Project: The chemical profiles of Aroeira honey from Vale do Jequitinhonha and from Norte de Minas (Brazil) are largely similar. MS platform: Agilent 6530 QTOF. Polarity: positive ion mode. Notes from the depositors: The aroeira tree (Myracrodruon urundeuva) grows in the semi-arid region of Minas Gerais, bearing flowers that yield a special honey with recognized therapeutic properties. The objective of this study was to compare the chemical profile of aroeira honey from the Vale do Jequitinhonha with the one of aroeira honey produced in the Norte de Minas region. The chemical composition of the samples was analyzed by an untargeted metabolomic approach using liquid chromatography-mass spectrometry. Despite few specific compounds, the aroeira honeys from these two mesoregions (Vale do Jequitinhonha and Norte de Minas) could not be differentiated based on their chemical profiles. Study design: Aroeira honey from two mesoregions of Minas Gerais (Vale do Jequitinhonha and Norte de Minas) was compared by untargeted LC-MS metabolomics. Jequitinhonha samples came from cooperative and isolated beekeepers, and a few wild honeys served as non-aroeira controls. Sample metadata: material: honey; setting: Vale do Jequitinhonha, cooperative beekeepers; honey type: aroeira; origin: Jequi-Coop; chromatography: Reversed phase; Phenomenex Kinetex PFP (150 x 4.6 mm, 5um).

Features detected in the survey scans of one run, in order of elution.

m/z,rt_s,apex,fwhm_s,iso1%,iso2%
114.066,407,1.2e3,4,-,-
122.054,407,1.0e3,6,-,-
104.009,407,9.3e2,11,-,-
162.130,407,1.9e3,14,-,-
354.152,407,1.1e3,7,-,-
216.124,407,9.9e2,14,-,-
144.102,407,9.5e2,3,-,-
234.149,408,1.8e3,21,-,-
122.969,408,1.3e3,9,-,-
126.967,408,1.1e3,11,-,-
152.903,409,2.4e3,28,-,-
178.124,409,1.2e3,5,-,-
127.073,410,1.4e3,6,-,-
427.135,410,9.7e2,2,-,-
342.108,410,1.4e3,4,-,-
125.023,410,1.2e3,5,-,-
154.976,410,1.1e3,20,-,-
230.129,411,2.3e3,4,-,-
156.079,411,1.6e3,5,-,-
274.120,411,2.4e3,4,-,-
256.108,411,1.1e3,6,-,-
160.113,411,1.0e3,15,-,-
173.107,412,1.5e3,4,-,-
131.070,412,9.8e2,5,-,-
329.146,412,2.9e3,3,-,-
501.156,412,1.5e3,4,-,-
262.108,412,1.3e3,11,-,-
120.908,412,1.1e3,9,-,-
191.118,413,3.2e3,4,-,-
298.129,413,3.0e3,7,27,-
153.137,413,1.5e3,6,-,-
157.078,413,9.4e2,13,-,-
266.139,413,3.1e3,4,-,-
134.059,413,1.4e3,5,-,-
148.077,413,1.3e3,4,-,-
351.080,413,9.9e2,7,-,-
221.092,414,2.6e3,7,19,-
188.072,414,2.2e3,3,-,-
205.097,414,2.2e3,3,-,-
247.109,414,1.7e3,4,-,-
121.099,414,1.1e3,11,-,-
230.080,414,2.0e3,4,-,-
389.133,414,2.0e3,4,-,-
315.157,414,1.8e3,12,-,-
122.968,414,1.5e3,14,-,-
234.113,414,1.3e3,6,-,-
284.150,414,1.2e3,4,-,-
303.144,414,9.5e2,6,-,-
280.162,414,9.5e2,7,-,-
146.060,415,3.5e3,4,-,-
218.109,415,1.2e3,12,-,-
265.023,415,1.2e3,8,-,-
243.941,415,1.1e3,30,-,-
273.186,415,1.0e3,19,-,-
192.067,415,2.1e3,5,-,-
174.054,415,2.0e3,5,-,-
134.893,415,1.9e3,21,-,-
118.065,415,1.9e3,4,-,-
116.931,415,1.8e3,15,-,-
382.148,415,1.6e3,45,-,-
279.160,415,1.6e3,29,-,-
237.088,415,1.5e3,5,-,-
353.304,415,1.2e3,18,-,-
148.039,415,1.2e3,3,-,-
316.993,415,1.0e3,7,-,-
261.043,415,9.3e2,7,-,-
120.045,416,1.5e3,4,-,-
167.034,416,1.3e3,8,-,-
144.080,416,9.3e2,11,-,-
132.045,416,2.7e3,11,-,-
194.118,416,1.8e3,21,-,-
166.959,416,1.4e3,13,-,-
264.128,417,1.3e3,5,-,-
102.944,417,1.0e3,13,-,-
133.066,417,9.9e2,11,-,-
176.087,417,9.2e2,6,-,-
311.074,417,1.5e3,5,-,-
138.964,417,1.5e3,35,-,-
123.115,417,1.2e3,5,-,-
204.059,417,1.0e3,7,-,-
129.054,417,9.3e2,11,-,-
543.182,418,2.4e3,4,-,-
162.113,418,1.5e3,6,-,-
150.113,418,1.3e3,24,-,-
363.116,418,1.2e3,7,-,-
273.182,418,1.1e3,6,-,-
216.983,418,1.0e3,7,-,-
106.973,418,9.7e2,15,-,-
140.958,419,1.8e3,18,-,-
265.026,419,1.5e3,9,-,-
137.965,419,1.4e3,32,-,-
325.273,419,1.0e3,10,-,-
191.081,419,1.9e3,4,-,-
132.102,419,1.2e3,17,-,-
441.298,419,9.9e2,20,-,-
405.173,420,9.2e2,10,-,-
393.298,420,2.4e3,16,-,-
145.075,420,1.4e3,5,-,-
123.117,420,1.3e3,23,-,-
127.071,420,1.3e3,2,-,-
233.136,421,1.2e3,8,-,-
296.114,421,9.8e2,6,-,-
244.942,421,1.8e3,12,-,-
116.070,421,1.0e3,7,-,-
419.314,421,9.2e2,5,-,-
227.125,422,1.5e3,6,-,-
126.968,422,1.1e3,15,-,-
127.074,422,9.8e2,4,-,-
176.091,422,9.4e2,5,-,-
218.113,422,9.3e2,5,-,-
329.173,422,1.8e3,6,-,-
121.085,422,1.2e3,11,-,-
109.945,422,1.0e3,5,-,-
204.102,422,9.9e2,8,-,-
393.301,424,1.9e3,6,-,-
193.930,424,1.4e3,23,-,-
170.995,424,1.2e3,13,-,-
176.071,424,1.1e3,30,-,-
317.115,424,9.3e2,9,-,-
231.084,424,1.2e3,26,-,-
140.958,425,1.3e3,4,-,-
289.155,425,2.1e3,5,-,-
136.076,425,1.3e3,5,-,-
132.081,426,3.0e3,7,-,-
174.995,426,9.3e2,7,-,-
207.032,427,9.3e2,23,-,-
166.959,427,1.3e3,13,-,-
243.120,428,2.5e3,6,-,-
107.050,428,2.0e3,5,-,-
185.111,428,1.7e3,11,-,-
265.024,428,1.5e3,9,-,-
127.037,428,1.2e3,7,-,-
501.159,428,1.2e3,4,-,-
309.128,428,9.7e2,11,-,-
103.055,429,2.9e3,5,-,-
244.942,429,2.3e3,25,-,-
116.932,429,1.8e3,27,-,-
309.095,429,1.7e3,5,-,-
512.375,429,9.8e2,5,-,-
233.136,429,9.5e2,5,-,-
144.081,429,1.0e3,11,-,-
339.104,429,9.7e2,5,-,-
276.124,430,3.6e3,4,28,-
353.305,431,1.3e3,21,-,-
339.109,431,1.4e3,6,-,-
299.114,431,1.1e3,4,-,-
273.220,431,9.3e2,10,-,-
126.949,432,9.8e2,13,-,-
285.153,432,1.6e3,14,-,-
345.106,432,1.2e3,4,-,-
273.184,433,1.3e3,7,-,-
391.191,433,9.2e2,4,-,-
123.117,433,2.1e3,12,-,-
234.152,433,1.5e3,8,-,-
105.034,433,1.2e3,3,-,-
363.112,433,1.1e3,5,-,-
151.030,433,1.1e3,8,-,-
121.029,434,2.7e3,6,-,-
109.101,434,1.9e3,4,-,-
154.977,434,1.0e3,18,-,-
303.149,434,1.3e3,6,-,-
129.102,434,1.1e3,22,-,-
325.273,434,9.4e2,7,-,-
173.108,435,2.4e3,6,-,-
289.096,435,1.5e3,5,-,-
150.115,435,1.2e3,15,-,-
313.179,435,1.0e3,6,-,-
162.113,435,9.9e2,17,-,-
393.298,436,2.4e3,11,-,-
120.908,436,1.2e3,11,-,-
240.943,436,3.2e3,327,-,-
149.060,436,2.7e3,8,-,-
133.052,436,2.1e3,4,-,-
124.042,436,1.3e3,5,-,-
122.056,436,1.2e3,9,-,-
351.078,436,1.1e3,7,-,-
194.118,437,2.1e3,7,-,-
192.103,437,1.4e3,6,-,-
121.100,437,9.3e2,9,-,-
127.073,437,1.1e3,18,-,-
233.137,437,1.1e3,20,-,-
160.076,438,2.8e3,5,-,-
108.081,438,1.3e3,19,-,-
224.090,438,9.7e2,5,-,-
170.999,438,1.0e3,10,-,-
191.117,439,1.5e3,4,-,-
130.085,439,1.1e3,8,-,-
143.063,439,9.9e2,10,-,-
170.994,439,9.3e2,5,-,-
190.087,439,2.4e3,25,-,-
228.042,439,1.2e3,4,-,-
137.061,439,9.5e2,6,-,-
101.039,440,3.2e3,5,-,-
123.060,440,2.2e3,5,-,-
142.086,440,1.3e3,4,-,-
139.108,440,1.2e3,6,-,-
124.076,440,3.5e3,4,-,-
117.058,440,3.0e3,7,-,-
109.045,440,2.8e3,5,-,-
111.060,440,2.3e3,5,-,-
123.059,440,2.2e3,3,-,-
389.179,440,1.3e3,10,-,-
124.038,441,1.2e3,5,-,-
103.055,441,1.2e3,6,-,-
317.115,441,1.1e3,5,-,-
104.009,441,1.0e3,3,-,-
185.111,441,1.6e3,33,-,-
245.077,441,1.4e3,7,-,-
123.099,441,1.3e3,26,-,-
255.269,441,1.3e3,4,-,-
175.920,441,1.2e3,19,-,-
177.164,441,1.2e3,2,-,-
579.295,441,1.2e3,4,-,-
222.025,441,1.1e3,5,-,-
273.222,441,1.0e3,10,-,-
129.056,441,9.3e2,11,-,-
279.160,442,1.6e3,23,-,-
105.033,442,9.6e2,7,-,-
247.109,442,1.4e3,5,-,-
145.123,442,1.2e3,7,-,-
309.205,442,1.0e3,5,-,-
176.072,443,1.0e3,15,-,-
315.157,443,2.4e3,7,-,-
141.002,443,1.7e3,35,-,-
509.176,443,1.2e3,5,-,-
313.175,443,9.4e2,7,-,-
924.015,444,1.3e3,31,-,-
334.141,444,9.4e2,4,-,-
130.087,444,1.3e3,11,-,-
167.034,444,1.2e3,4,-,-
305.111,444,1.1e3,6,-,-
241.945,445,2.5e3,85,-,-
258.170,445,1.9e3,22,-,-
943.992,445,1.5e3,11,-,-
305.115,445,1.4e3,3,-,-
353.302,445,1.3e3,19,-,-
135.051,445,1.3e3,4,-,-
166.959,445,1.2e3,8,-,-
144.081,445,9.6e2,7,-,-
295.164,445,9.2e2,3,-,-
122.055,445,1.5e3,14,-,-
107.085,445,9.4e2,6,-,-
243.941,445,9.2e2,20,-,-
150.112,446,1.3e3,18,-,-
429.240,446,1.1e3,8,-,-
394.300,446,9.3e2,12,-,-
395.182,446,3.2e3,4,-,-
273.184,446,1.6e3,10,-,-
201.068,446,1.0e3,3,-,-
159.068,447,2.1e3,5,-,-
310.094,447,1.8e3,12,-,-
135.054,447,1.4e3,5,-,-
154.050,447,2.0e3,5,-,-
121.085,447,9.6e2,4,-,-
133.100,447,9.4e2,6,-,-
176.108,448,2.8e3,5,-,-
441.801,448,1.2e3,11,47,52
174.149,448,1.1e3,10,-,-
222.115,448,1.0e3,5,-,-
123.117,448,1.5e3,5,-,-
441.298,449,1.0e3,32,-,-
107.050,450,1.3e3,4,-,-
111.091,450,1.0e3,10,-,-
441.804,450,1.0e3,6,-,-
130.029,450,1.0e3,5,-,-
100.932,451,1.8e3,16,-,-
308.114,451,1.9e3,4,-,-
135.044,451,9.7e2,9,-,-
127.073,452,1.1e3,20,-,-
313.128,452,2.8e3,7,25,-
322.201,453,2.4e3,5,-,-
109.943,453,1.0e3,5,-,-
142.950,453,1.1e3,6,-,-
367.101,454,2.8e3,6,-,-
112.956,454,1.7e3,23,-,-
194.121,454,9.7e2,3,-,-
309.098,454,3.4e3,4,-,-
121.029,454,2.3e3,5,-,-
234.148,454,1.7e3,47,-,-
165.055,454,1.4e3,3,-,-
545.126,454,1.2e3,3,-,-
313.180,454,1.2e3,9,-,-
380.134,455,3.3e3,5,-,-
502.191,455,1.4e3,8,-,-
141.004,455,1.4e3,12,-,-
110.976,455,2.8e3,10,-,-
365.106,455,1.5e3,18,-,-
152.981,455,1.4e3,21,-,-
136.074,456,3.4e3,6,-,-
382.148,456,1.7e3,12,-,-
109.066,456,1.2e3,7,-,-
311.136,456,1.1e3,10,-,-
419.315,456,1.1e3,30,-,-
201.123,456,9.5e2,14,-,-
227.128,456,9.3e2,5,-,-
136.077,457,2.8e3,5,-,-
265.021,457,9.9e2,3,-,-
114.066,457,9.5e2,39,-,-
223.064,457,9.5e2,20,-,-
313.175,457,9.6e2,8,-,-
140.959,458,1.2e3,8,-,-
193.929,458,1.1e3,21,-,-
291.134,459,2.0e3,2,-,-
194.118,459,1.2e3,15,-,-
144.102,459,1.1e3,8,-,-
160.109,459,9.9e2,6,-,-
309.123,460,1.2e3,9,-,-
140.955,460,1.4e3,8,-,-
150.116,460,1.2e3,3,-,-
398.182,460,1.1e3,4,-,-
241.944,461,2.2e3,29,-,-
334.127,461,1.4e3,7,-,-
227.124,461,1.0e3,8,-,-
347.083,461,9.9e2,6,-,-
311.138,461,1.0e3,7,-,-
353.135,461,1.0e3,5,-,-
134.893,462,1.6e3,29,-,-
265.025,462,1.1e3,8,-,-
216.979,462,1.1e3,13,-,-
322.130,462,3.2e3,10,-,-
360.156,462,1.9e3,11,-,-
245.077,462,1.1e3,4,-,-
165.103,463,3.5e3,4,-,-
221.137,463,1.9e3,8,-,-
196.097,463,1.4e3,6,-,-
141.959,463,1.3e3,5,-,-
239.149,463,1.3e3,6,-,-
150.090,463,1.1e3,7,-,-
215.120,463,9.7e2,5,-,-
105.070,463,3.3e3,5,-,-
294.134,463,2.8e3,11,-,-
135.080,463,1.2e3,14,-,-
341.266,463,1.1e3,15,-,-
175.087,463,1.0e3,11,-,-
124.964,463,1.0e3,12,-,-
238.144,464,3.4e3,5,-,-
367.100,464,2.7e3,12,25,-
275.105,464,1.9e3,2,-,-
353.303,464,1.5e3,15,35,-
233.133,464,1.2e3,6,-,-
262.134,464,3.4e3,10,23,-
153.139,464,3.4e3,38,-,-
382.145,464,1.6e3,7,-,-
116.931,464,1.5e3,13,-,-
219.077,464,1.4e3,4,-,-
311.140,464,1.2e3,4,-,-
313.177,464,1.2e3,11,-,-
323.129,464,1.1e3,5,-,-
305.143,464,9.9e2,4,-,-
250.087,464,9.4e2,12,-,-
351.080,465,1.3e3,24,-,-
266.138,465,1.2e3,5,-,-
109.066,465,1.1e3,6,-,-
312.144,466,1.9e3,11,-,-
133.065,466,1.4e3,15,-,-
105.036,466,1.0e3,11,-,-
144.100,466,1.0e3,6,-,-
309.099,466,2.3e3,9,-,-
146.060,466,2.2e3,5,-,-
230.139,466,1.4e3,8,-,-
123.100,466,1.3e3,15,-,-
166.959,466,1.3e3,6,-,-
350.122,466,1.2e3,5,-,-
277.097,466,1.0e3,6,-,-
323.134,466,1.0e3,8,-,-
193.932,466,1.0e3,12,-,-
261.182,467,1.2e3,8,-,-
132.102,467,1.1e3,12,-,-
291.161,467,2.2e3,6,24,-
309.172,467,1.8e3,4,-,-
149.061,467,1.4e3,3,-,-
338.343,467,9.8e2,21,-,-
247.109,468,2.7e3,4,-,-
273.187,468,1.3e3,7,-,-
134.942,468,1.0e3,12,-,-
333.105,468,2.6e3,27,36,-
126.967,468,1.3e3,8,-,-
272.149,469,2.0e3,10,-,-
141.001,469,1.3e3,21,-,-
201.102,469,1.3e3,3,-,-
265.024,469,1.2e3,6,-,-
122.053,469,1.1e3,15,-,-
275.111,470,2.8e3,11,-,-
253.112,470,1.2e3,4,-,-
154.974,470,1.0e3,6,-,-
310.126,471,1.6e3,12,-,-
151.112,471,1.1e3,3,-,-
207.032,471,1.3e3,20,-,-
158.060,472,2.1e3,5,-,-
194.118,472,1.1e3,15,-,-
152.980,472,1.3e3,21,-,-
109.944,472,1.1e3,5,-,-
108.082,472,9.7e2,6,-,-
273.182,473,1.8e3,9,-,-
261.043,473,1.5e3,6,-,-
245.078,473,1.4e3,3,-,-
135.045,473,1.2e3,7,-,-
121.099,473,1.2e3,5,-,-
121.029,473,3.8e3,6,-,-
297.241,473,3.6e3,9,25,-
